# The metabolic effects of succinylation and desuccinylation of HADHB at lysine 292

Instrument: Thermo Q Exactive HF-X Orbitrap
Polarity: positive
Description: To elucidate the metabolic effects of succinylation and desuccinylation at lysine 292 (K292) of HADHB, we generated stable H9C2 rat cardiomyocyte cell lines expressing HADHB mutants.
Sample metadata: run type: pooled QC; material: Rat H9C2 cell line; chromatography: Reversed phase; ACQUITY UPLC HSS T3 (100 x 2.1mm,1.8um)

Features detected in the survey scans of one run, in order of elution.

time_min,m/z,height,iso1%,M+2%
6.89,204.1387,5.7e6,-,-
6.89,371.2401,4.2e6,-,-
6.89,393.2870,3.5e6,-,-
6.89,411.3152,3.2e6,-,-
6.89,415.2667,2.9e6,-,-
6.89,305.2326,2.8e6,-,-
6.89,322.2604,2.6e6,-,-
6.89,295.2271,2.4e6,-,-
6.89,201.1635,1.9e6,-,-
6.89,333.3354,1.9e6,-,-
6.89,123.0554,1.4e6,-,-
6.89,183.1341,1.3e6,-,-
6.90,87.4010,1.1e6,-,-
6.92,768.6006,9.3e6,-,-
6.92,294.2065,3.7e6,-,-
6.92,924.7134,3.3e6,-,-
6.92,833.5843,2.4e6,-,-
6.92,545.3435,2.4e6,-,-
6.92,723.5193,1.4e6,-,-
6.93,366.2855,9.1e6,-,-
6.93,454.3385,7.6e6,-,-
6.93,332.3314,7.3e6,-,-
6.93,844.6740,3.8e6,61,-
6.93,813.6173,2.4e6,-,-
6.93,130.5854,2.1e6,-,-
6.93,130.5912,1.5e6,-,-
6.93,136.0213,1.0e6,-,-
6.93,84.3954,9.7e5,-,-
6.94,312.3268,3.0e6,-,-
6.94,242.2841,1.9e6,-,-
6.95,593.3650,8.2e6,-,-
6.95,482.3616,5.9e6,-,-
6.97,89.0603,8.0e6,-,-
6.97,130.0861,5.8e6,-,-
6.98,283.1748,9.5e6,-,-
6.98,88.0743,8.5e6,-,-
6.98,83.8211,7.1e6,-,-
6.98,94.8241,6.1e6,-,-
6.98,94.8278,4.9e6,-,-
6.98,111.3260,3.9e6,-,-
